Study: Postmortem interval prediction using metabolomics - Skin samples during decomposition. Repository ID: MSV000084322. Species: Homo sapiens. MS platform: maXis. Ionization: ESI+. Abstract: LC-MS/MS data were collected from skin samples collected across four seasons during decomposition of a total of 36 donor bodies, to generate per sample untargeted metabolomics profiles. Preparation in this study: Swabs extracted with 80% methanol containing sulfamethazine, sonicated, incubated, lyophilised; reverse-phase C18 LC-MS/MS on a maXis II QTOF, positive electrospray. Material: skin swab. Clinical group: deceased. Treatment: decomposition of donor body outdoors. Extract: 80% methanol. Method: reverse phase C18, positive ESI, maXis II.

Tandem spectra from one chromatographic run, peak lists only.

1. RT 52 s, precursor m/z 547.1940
337.105 100
338.108 28
233.080 14
339.113 10
338.065 8
233.043 3
234.082 3
340.090 3
336.968 3
282.866 3

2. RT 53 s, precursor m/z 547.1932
337.103 100
338.110 26
233.074 13
233.045 4
339.114 4
234.077 4

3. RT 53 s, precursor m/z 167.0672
167.070 100
138.987 15
125.986 12
96.989 8
119.034 4
120.072 4

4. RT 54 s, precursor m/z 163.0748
163.072 100
145.088 11
91.037 9

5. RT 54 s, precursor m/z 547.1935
337.104 100
338.107 21
233.075 11
339.089 3

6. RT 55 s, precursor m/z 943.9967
943.991 100
338.094 10
303.096 9
365.135 9
799.095 9
903.830 8
619.352 8
799.722 7
558.996 7
677.964 6

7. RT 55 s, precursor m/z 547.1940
337.103 100
338.105 23
233.078 10
339.113 4
365.142 4

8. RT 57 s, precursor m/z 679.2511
365.139 100
337.104 62
366.138 18
338.109 16
367.139 8
365.024 4

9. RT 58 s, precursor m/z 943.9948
944.002 100
436.776 9
480.487 9
712.859 7
767.030 7
431.863 7
661.313 7
901.976 7
341.905 6
901.917 6

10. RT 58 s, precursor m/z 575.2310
337.111 100
365.140 94
261.100 60
338.107 34
233.081 23
366.137 16
262.100 9
338.041 6
339.101 5
428.082 5

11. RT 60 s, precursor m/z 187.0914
169.090 100
127.078 75
146.967 71
145.925 47
159.956 47
107.091 19

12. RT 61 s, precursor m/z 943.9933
944.003 100
516.682 11
261.106 7
337.101 7
513.947 7
809.348 6
430.921 6
614.913 6
522.723 5
661.139 5

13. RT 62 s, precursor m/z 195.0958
195.096 100
135.100 18

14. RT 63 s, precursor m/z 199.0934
199.092 100
114.097 15

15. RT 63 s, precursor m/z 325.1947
325.191 100
323.093 21
285.057 12
215.022 11
246.136 10
284.034 4

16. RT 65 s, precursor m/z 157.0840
157.084 100
157.067 28
156.103 8

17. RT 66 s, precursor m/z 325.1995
325.199 100
283.265 45
247.242 32
213.069 29
248.946 21
307.113 21
115.029 21
154.997 17
262.107 16
157.045 16

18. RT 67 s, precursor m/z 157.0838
157.085 100
142.055 9

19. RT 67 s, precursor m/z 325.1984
325.197 100
195.050 17
247.245 15
125.095 14
197.082 14
139.105 14
165.028 13
149.061 12
193.052 12
265.235 11

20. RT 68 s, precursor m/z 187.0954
187.093 100
169.084 23
132.098 16
141.098 14
146.940 11
180.995 11
170.097 11
120.010 10
123.079 10
163.947 10

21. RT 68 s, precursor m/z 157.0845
157.082 100
97.064 26

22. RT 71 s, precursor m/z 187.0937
187.094 100
169.089 29
105.012 10
146.967 10
118.088 9
125.063 9
169.063 6
181.952 2

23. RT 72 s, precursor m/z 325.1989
269.120 100
195.103 89
321.023 85
194.045 83
265.244 83
278.145 80
105.024 70
166.072 65
241.017 54
285.270 28

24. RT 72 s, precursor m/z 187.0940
187.094 100
169.087 11
121.066 9
183.961 7
146.039 6
146.052 6
181.948 5
171.089 5
148.977 4
157.014 4

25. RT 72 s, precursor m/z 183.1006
183.097 100
159.972 30
141.953 19
165.085 14
125.058 12
95.049 10
90.945 7
125.153 7

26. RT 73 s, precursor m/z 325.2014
325.198 100
179.064 21
195.073 21
95.090 20
267.141 18
247.183 18
317.150 17
197.093 16
323.185 14
323.228 13

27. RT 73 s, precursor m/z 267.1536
267.154 100
123.063 16
250.178 15
164.153 14
248.254 12
179.036 11

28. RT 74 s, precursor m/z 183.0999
183.098 100
177.977 17
165.092 13
159.971 12
125.056 10
110.069 6
113.965 5
95.052 5
138.086 5
149.061 4

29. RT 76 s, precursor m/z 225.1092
127.109 100
95.087 90
167.068 72
209.158 56

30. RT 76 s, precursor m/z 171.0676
171.067 100
97.104 47
144.985 28
111.045 25
139.028 22

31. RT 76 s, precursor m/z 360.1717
163.074 100
163.048 20
164.084 17
105.033 16
197.120 9
235.140 7
246.137 7
263.103 7
164.050 7

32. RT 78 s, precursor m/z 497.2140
337.104 100
337.051 16
338.107 16
261.112 6
337.216 5
365.138 4
354.124 4
295.078 3
338.038 3
325.178 3

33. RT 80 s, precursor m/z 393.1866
233.077 100
234.075 28
183.096 12
144.113 8
245.083 7
156.128 6
327.153 6
246.022 5
253.011 5
235.960 5

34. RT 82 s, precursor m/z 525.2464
365.137 100
366.134 25
337.108 16
367.147 8
233.071 7
337.060 7
199.065 6
338.104 6
209.074 5
263.086 5

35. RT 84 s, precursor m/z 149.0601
149.058 100
105.024 11
106.035 7
113.032 5
75.874 2

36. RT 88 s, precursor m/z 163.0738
163.072 100
105.036 63
145.096 14

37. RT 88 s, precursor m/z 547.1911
337.104 100
338.112 30
233.077 17
337.039 9
234.083 5
446.065 5
233.049 4
232.993 3
339.111 3

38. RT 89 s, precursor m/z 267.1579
267.157 100
109.098 39
227.091 35
265.193 28
263.077 27
249.159 25
265.141 21
197.009 19
203.001 17
222.125 15

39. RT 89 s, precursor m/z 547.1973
337.106 100
337.062 23
233.077 22
338.113 9
339.081 5
234.084 4
259.151 4
221.051 4
336.952 3
337.029 3

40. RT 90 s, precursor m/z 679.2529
365.136 100
337.103 49
366.142 33
338.112 14
337.046 6
338.056 5
339.105 5
467.046 3

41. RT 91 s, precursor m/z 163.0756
163.077 100
105.034 14

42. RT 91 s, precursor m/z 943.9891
943.989 100
507.536 11
745.353 9
663.314 8
552.985 8
382.285 7
470.037 7
627.054 4
566.135 4

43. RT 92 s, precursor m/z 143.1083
143.108 100
125.099 35
99.909 12
108.091 11

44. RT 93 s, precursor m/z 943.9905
943.987 100
817.211 13
315.137 12
261.104 12
769.999 12
577.977 11
223.095 11
337.120 9
509.947 8
424.464 7

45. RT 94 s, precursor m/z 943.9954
944.006 100
568.505 9
940.914 9
713.992 8
568.081 6
466.059 6
789.545 5
433.933 5
899.096 5
617.591 4

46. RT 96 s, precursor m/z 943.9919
709.137 100
769.975 69
496.932 60
938.951 55
645.199 49
881.965 49
922.616 39
527.991 37
699.129 37
789.994 36

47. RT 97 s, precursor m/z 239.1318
163.078 100
117.079 21
175.077 20
105.035 13
161.048 13
233.044 13
217.069 9

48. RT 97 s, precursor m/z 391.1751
233.076 100
181.077 18
234.087 15
235.075 11
370.188 10
304.107 9
232.933 9
261.098 8
240.057 8
345.124 8

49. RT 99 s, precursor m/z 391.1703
233.083 100
234.083 24
233.038 20
105.036 12
181.086 11
181.048 9
389.155 8
259.105 7
347.181 7
149.013 6

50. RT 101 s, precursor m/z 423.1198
291.088 100
165.056 50
261.110 47
229.080 22
291.019 21
291.046 21
183.061 19
233.066 18
124.048 17
292.073 17

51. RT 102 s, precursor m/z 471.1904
261.106 100
233.083 98
262.115 32
337.113 25
233.033 21
309.205 21
283.031 19
267.063 16
315.050 16
260.107 15

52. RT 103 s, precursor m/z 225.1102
225.108 100
215.031 21
167.118 16
182.082 16
192.063 14
111.094 13
182.047 10
223.243 10
191.077 9
169.074 7

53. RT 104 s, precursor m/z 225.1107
225.110 100
207.121 23
209.083 18
206.086 15
133.068 15
209.004 14
149.064 14
180.149 13
213.982 12
207.181 7

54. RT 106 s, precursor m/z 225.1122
225.111 100
207.064 10
207.081 9
141.084 9
167.015 8
192.994 8

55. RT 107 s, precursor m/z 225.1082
209.146 100
183.070 93
125.045 80
97.099 79
209.087 78
207.131 57
183.103 52
202.953 41

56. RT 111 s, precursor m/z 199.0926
199.094 100
99.031 14
181.092 11
107.081 10
111.077 10
123.078 8
113.061 5
183.098 4
181.010 2

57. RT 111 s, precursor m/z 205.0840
205.083 100
145.014 21
105.032 15
156.104 15
189.061 13
95.092 6

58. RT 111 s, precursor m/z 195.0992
107.056 100
80.947 96
132.941 88

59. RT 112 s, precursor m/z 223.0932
223.092 100
221.114 3
184.022 2
92.963 2
139.055 2
199.075 2
175.038 2
192.036 2
207.104 2
199.999 2

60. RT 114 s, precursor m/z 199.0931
199.097 100
183.107 12
181.089 12
172.170 11
147.081 8
160.095 8
136.082 8
176.965 6
124.991 6
164.075 6

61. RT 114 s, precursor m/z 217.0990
183.101 100
105.034 60
145.089 45
144.083 36
202.087 34
181.089 31
166.037 29
184.104 29
182.964 27
99.044 26

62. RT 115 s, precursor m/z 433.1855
233.078 100
223.098 29
234.086 14
225.101 14
223.052 6
259.061 6
261.098 5
261.114 5
225.068 4
181.022 4

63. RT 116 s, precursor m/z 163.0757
105.037 100
96.940 35
137.004 17

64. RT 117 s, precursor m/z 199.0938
199.093 100
183.099 59
165.059 26
139.071 24
165.099 21
180.068 17
99.046 17
105.039 16
171.019 16
138.995 14

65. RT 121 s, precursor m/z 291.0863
139.037 100
140.046 27
165.051 26
105.029 20
123.024 18
253.009 17
273.127 17
242.076 16
137.026 15
175.072 14

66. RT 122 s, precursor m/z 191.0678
163.061 100
173.081 63
144.096 45

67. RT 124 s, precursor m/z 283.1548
283.151 100
97.065 23
247.149 15
143.115 15
195.061 15
99.111 14
97.092 13
95.077 13
151.077 13
165.082 13

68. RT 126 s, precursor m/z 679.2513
365.134 100
337.104 43
366.136 20
338.108 12
339.100 4
367.144 4

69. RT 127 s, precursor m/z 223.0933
223.092 100
209.048 7
149.092 6
181.049 6
177.014 5

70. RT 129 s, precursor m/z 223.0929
223.089 100
139.085 16
165.088 16
202.137 13
149.087 10
178.999 9
189.094 8
207.058 8
145.061 8
166.069 7

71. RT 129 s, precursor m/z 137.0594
137.061 100
117.953 16

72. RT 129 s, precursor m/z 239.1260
163.072 100
105.034 37
113.064 21
221.119 20
161.052 20
212.071 15
223.124 13
164.076 13
204.916 13
177.005 4

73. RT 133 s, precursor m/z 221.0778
221.074 100
165.085 6
177.006 5
185.074 5
166.062 4
201.054 4
218.987 4
178.982 3
215.020 1

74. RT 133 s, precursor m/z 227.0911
227.088 100
149.067 17
151.078 15
167.072 15
209.084 13
163.037 10
209.062 10
211.098 9
225.041 8
164.071 8

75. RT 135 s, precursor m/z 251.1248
251.124 100
193.048 14
249.076 11
149.057 10
121.038 9
185.083 8
177.045 8
223.098 8
233.153 7
209.077 7

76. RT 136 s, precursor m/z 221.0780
221.075 100
105.037 11
95.084 9
206.057 8
195.135 6
123.071 5

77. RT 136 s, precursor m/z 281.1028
185.081 100
263.086 58
277.084 39
269.079 37
279.096 36
268.059 32
186.078 30
184.071 29
191.065 29
258.988 26

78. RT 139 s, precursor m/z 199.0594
140.047 100
155.074 74
95.050 53
181.046 44
123.044 32
123.013 30
164.126 30
95.092 27
181.074 27
145.094 26

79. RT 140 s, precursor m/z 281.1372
281.133 100
265.151 17
113.065 14
279.120 14
97.060 11
267.057 11
203.060 11
242.009 10
109.093 10
177.164 10

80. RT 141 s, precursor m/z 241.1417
241.140 100
197.119 9
164.079 8
95.053 7
223.137 7
165.099 7
225.151 6
177.124 6
223.167 6
181.040 5

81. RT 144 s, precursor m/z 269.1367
269.133 100
267.140 24
261.061 23
161.097 17
121.034 16
123.056 16
267.164 16
140.113 15
249.148 14
211.076 14

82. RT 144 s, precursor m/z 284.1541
265.143 100
163.153 65
247.131 65
265.107 40
265.251 37
266.140 32
122.109 31
209.080 31
267.168 27
167.112 27

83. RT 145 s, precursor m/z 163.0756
163.078 100
105.031 62

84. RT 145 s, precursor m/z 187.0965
187.100 100
169.084 38
123.078 34
95.084 16
170.088 11
169.050 9
151.104 9
105.075 8
125.097 7
151.055 6

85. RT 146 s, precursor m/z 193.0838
193.081 100
77.891 20
101.934 19
153.055 15

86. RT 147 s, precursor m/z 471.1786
471.184 100
261.110 28
243.080 18
233.083 15
283.137 14
469.248 12
414.070 11
192.073 9
234.080 9
265.142 9

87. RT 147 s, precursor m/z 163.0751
163.073 100
105.036 63
112.969 19
111.082 13
131.026 12
93.071 10
95.085 10
152.056 9

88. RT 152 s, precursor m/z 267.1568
267.154 100
233.073 6
195.125 6
239.228 5
163.031 5
265.262 5
105.038 5
205.080 5
149.066 4
221.843 4

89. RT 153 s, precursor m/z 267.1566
209.081 100
221.121 98
168.070 94
203.104 85
139.065 79
265.149 77
257.061 71
249.086 64
249.131 53
247.084 48

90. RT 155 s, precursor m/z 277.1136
231.114 100
166.090 56
277.114 51
120.085 34
260.053 29
83.085 18
249.061 18
258.146 16
221.029 16
275.046 16

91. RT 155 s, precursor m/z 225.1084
225.108 100
207.138 42
209.155 27
189.130 26
172.057 20
179.129 20
208.109 19
113.022 16
97.069 15
107.089 14

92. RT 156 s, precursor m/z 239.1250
239.122 100
163.075 66
163.046 28
221.108 17
125.102 16
161.089 14
99.084 12
105.030 12
119.085 12
163.112 12

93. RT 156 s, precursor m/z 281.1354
281.137 100
265.145 16
279.100 7
250.107 5
127.145 4
263.117 4
185.073 4
177.160 4
163.065 4
81.068 4

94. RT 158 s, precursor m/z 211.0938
149.061 100
211.094 57
105.031 32
150.063 17
193.120 16
193.089 8
136.010 7
149.031 7
165.086 7
195.092 7

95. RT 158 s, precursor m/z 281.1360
281.139 100
279.121 16
195.038 13
113.099 13
279.091 11
263.136 11
218.136 9
115.073 9
153.093 9
237.081 9

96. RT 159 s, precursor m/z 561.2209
387.134 100
337.096 52
388.131 30
387.085 27
249.061 22
251.123 18
289.064 18
231.055 17
321.128 16
561.215 14

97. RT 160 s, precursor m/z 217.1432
217.143 100
105.034 26
199.092 16
197.003 9
97.100 8
98.056 8
201.102 7
125.100 7
95.084 6
122.102 6

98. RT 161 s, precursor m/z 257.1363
257.133 100
233.043 24
163.078 24
125.089 20
105.031 18
175.118 17
180.090 16
193.038 16
239.133 15
251.047 15

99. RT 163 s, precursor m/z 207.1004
189.069 100
163.083 93
191.139 92
161.009 88
163.065 82
158.041 80
171.115 80
149.090 65
189.123 43

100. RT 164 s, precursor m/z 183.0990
183.095 100
159.973 41
145.022 22
165.083 21
141.962 15
133.023 15
149.091 13
124.112 12
155.083 11
159.067 11

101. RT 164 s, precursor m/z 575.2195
365.138 100
337.104 86
261.107 36
575.211 27
366.143 24
365.091 17
338.115 15
233.073 14
261.069 10
263.091 9

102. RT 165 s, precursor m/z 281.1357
281.139 100
263.077 6
263.122 5
265.139 5
279.099 5
165.090 5
265.239 4
195.101 4
139.081 4
131.961 4

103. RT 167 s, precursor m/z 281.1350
281.133 100
263.134 13
139.032 10
165.085 8
121.039 6
265.145 5
183.099 5
193.061 4
225.095 4
163.087 4

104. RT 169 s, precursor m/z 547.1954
337.106 100
338.104 13
233.072 12
307.147 5
337.174 4
291.126 4
292.126 3
181.050 3
308.154 3
339.094 3

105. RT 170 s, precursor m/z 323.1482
249.102 100
305.127 89
306.127 86
321.126 62
177.085 48
227.060 48
175.061 47
91.047 47
257.079 45
289.146 40

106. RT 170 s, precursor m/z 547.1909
337.106 100
233.074 20
338.105 20
307.148 10
283.148 8
265.144 6
365.104 6
293.130 5
233.025 5
365.137 4

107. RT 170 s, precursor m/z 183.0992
165.091 100
125.104 37
159.961 32
167.093 30
167.138 28
124.086 26
95.051 26
105.061 26
165.056 26
141.952 24

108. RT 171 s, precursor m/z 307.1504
307.149 100
305.131 13
289.143 10
167.076 8
285.061 6
245.152 6
182.058 6
120.062 5
224.149 5
305.249 4

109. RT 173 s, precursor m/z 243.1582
105.033 100
189.089 91
197.122 89
196.117 83
207.138 77
207.075 64
199.105 57
95.082 55
207.106 54
110.068 53

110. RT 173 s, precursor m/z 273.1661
273.169 100
105.028 6
195.069 6
234.985 6
139.028 5
211.058 5
243.069 5
129.051 5
235.130 5
233.030 5

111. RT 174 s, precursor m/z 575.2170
365.139 100
337.106 98
261.112 72
267.155 40
338.094 27
183.068 26
366.135 25
283.154 18
364.998 18
262.104 17

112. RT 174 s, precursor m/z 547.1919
337.103 100
267.150 72
338.113 42
307.147 29
233.076 25
545.254 23
303.110 21
305.148 18
319.118 16
293.120 15

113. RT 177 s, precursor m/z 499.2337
337.108 100
267.156 93
338.113 51
337.053 20
181.058 16
124.046 12
497.248 12
183.022 11
409.168 11
328.187 11

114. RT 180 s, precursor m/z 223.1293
223.130 100
188.120 7
214.061 6
93.073 6
163.121 6
187.112 5
207.250 5
151.063 4
177.127 4
163.138 4

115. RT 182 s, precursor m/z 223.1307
223.129 100
207.138 12
95.048 6
145.069 5
123.046 5
161.100 5
125.064 5
141.085 5
205.085 5
206.120 5

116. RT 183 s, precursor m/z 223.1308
223.128 100
207.131 13
99.046 11
151.070 11
117.063 9
192.025 8
137.058 8
205.131 7
207.086 7
165.092 6

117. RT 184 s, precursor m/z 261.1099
261.106 100
225.156 9
224.160 6
199.922 4
226.148 4
151.068 4
106.077 4
163.049 3
243.254 3
245.127 3

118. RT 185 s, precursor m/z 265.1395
265.139 100
205.085 4
209.112 3
249.150 3
173.062 3
249.115 1
190.055 1
247.246 1
205.127 1
191.065 1
